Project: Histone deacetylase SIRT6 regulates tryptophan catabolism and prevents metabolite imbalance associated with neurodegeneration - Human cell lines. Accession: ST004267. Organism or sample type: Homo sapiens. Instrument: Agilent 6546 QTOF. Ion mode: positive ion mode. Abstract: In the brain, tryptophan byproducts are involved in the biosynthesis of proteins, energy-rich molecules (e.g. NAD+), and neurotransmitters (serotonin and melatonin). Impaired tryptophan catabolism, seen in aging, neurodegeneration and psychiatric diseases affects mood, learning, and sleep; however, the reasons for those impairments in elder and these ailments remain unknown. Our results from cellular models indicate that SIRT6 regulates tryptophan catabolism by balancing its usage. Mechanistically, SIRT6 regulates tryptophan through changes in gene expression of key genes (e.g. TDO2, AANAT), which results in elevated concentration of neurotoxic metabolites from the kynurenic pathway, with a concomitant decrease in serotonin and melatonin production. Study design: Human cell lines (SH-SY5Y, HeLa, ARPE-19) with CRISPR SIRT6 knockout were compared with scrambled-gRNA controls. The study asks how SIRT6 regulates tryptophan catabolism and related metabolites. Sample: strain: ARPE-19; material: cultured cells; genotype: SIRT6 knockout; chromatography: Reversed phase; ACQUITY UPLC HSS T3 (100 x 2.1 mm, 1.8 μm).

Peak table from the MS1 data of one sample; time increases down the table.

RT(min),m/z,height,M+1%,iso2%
8.04,913.468,2.2e4,-,-
8.06,991.751,1.4e5,88,23
8.06,910.087,1.4e5,-,-
8.06,891.800,1.2e5,139,-
8.06,881.501,1.0e5,23,-
8.06,993.125,8.6e4,43,-
8.06,933.472,8.3e4,82,-
8.06,788.743,8.1e4,137,-
8.06,739.761,7.1e4,-,-
8.06,739.573,6.3e4,-,-
8.06,238.044,6.3e4,-,-
8.06,669.101,5.4e4,98,-
8.06,845.583,5.3e4,46,-
8.06,986.178,5.2e4,-,-
8.06,934.885,4.0e4,-,-
8.06,696.187,3.8e4,-,-
8.06,861.053,3.7e4,-,-
8.06,861.208,3.6e4,-,-
8.06,860.976,3.5e4,-,-
8.06,861.131,3.4e4,-,-
8.06,239.138,2.9e4,-,-
8.06,911.932,2.8e4,-,-
8.06,739.447,2.8e4,136,-
8.06,788.610,2.3e4,-,-
8.06,998.748,2.1e4,-,-
8.08,992.561,1.5e5,60,-
8.08,990.873,1.4e5,47,74
8.08,881.056,1.4e5,113,-
8.08,933.413,1.2e5,58,-
8.08,992.811,1.2e5,25,-
8.08,881.446,1.2e5,23,-
8.08,932.644,1.1e5,32,45
8.08,991.813,1.1e5,-,-
8.08,881.557,7.0e4,36,-
8.08,239.088,6.5e4,-,-
8.08,934.530,6.3e4,-,-
8.08,990.810,5.8e4,-,-
8.08,880.945,5.8e4,-,-
8.08,933.530,5.5e4,-,-
8.08,934.588,5.2e4,-,-
8.08,834.949,4.8e4,-,-
8.08,834.843,4.5e4,-,-
8.08,881.612,4.2e4,-,-
8.08,933.589,4.1e4,-,-
8.08,835.055,3.6e4,-,-
8.08,696.128,3.4e4,-,-
8.08,932.587,3.3e4,-,-
8.08,834.737,3.2e4,-,-
8.08,835.107,3.1e4,-,-
8.08,997.231,3.1e4,-,-
8.08,861.284,2.8e4,-,-
8.08,882.389,2.6e4,-,-
8.08,845.725,2.5e4,-,-
8.08,995.185,2.4e4,-,-
8.08,835.159,2.3e4,-,-
8.08,998.612,2.2e4,-,-
8.08,882.832,2.1e4,-,-
8.08,998.806,2.0e4,-,-
8.08,995.499,2.0e4,99,-
8.10,992.498,1.3e5,73,-
8.10,881.000,9.3e4,213,-
8.10,911.776,4.5e4,-,-
8.10,835.001,4.1e4,-,-
8.10,880.888,3.2e4,-,-
8.10,911.554,2.6e4,-,-
8.10,932.471,2.5e4,-,-
8.10,860.900,2.2e4,-,-
8.10,776.735,2.2e4,-,-
8.10,882.332,2.2e4,102,-
8.12,805.687,7.5e4,40,-
8.12,997.322,5.1e4,44,-
8.12,834.896,4.7e4,-,-
8.12,834.790,3.6e4,-,-
8.12,838.913,3.4e4,-,-
8.12,997.181,3.3e4,-,-
8.12,241.105,2.9e4,-,-
8.12,748.568,2.5e4,-,-
8.14,872.952,9.1e4,26,-
8.14,872.827,9.0e4,40,-
8.14,952.174,8.0e4,31,-
8.14,952.219,7.8e4,-,-
8.14,209.078,7.7e4,-,-
8.14,805.994,6.4e4,-,-
8.14,873.077,6.1e4,-,-
8.14,952.265,5.8e4,36,-
8.14,872.701,5.0e4,-,-
8.14,722.548,4.4e4,-,-
8.14,722.582,4.3e4,-,-
8.14,872.660,4.0e4,209,-
8.14,722.479,3.4e4,-,-
8.14,997.659,2.8e4,-,-
8.14,998.561,2.8e4,-,-
8.14,839.033,2.5e4,-,-
8.14,776.920,2.3e4,-,-
8.14,932.170,2.2e4,-,-
8.14,997.751,2.2e4,-,-
8.16,837.954,1.1e5,30,-
8.16,872.868,1.0e5,34,-
8.16,775.958,9.2e4,-,-
8.16,805.918,8.7e4,-,-
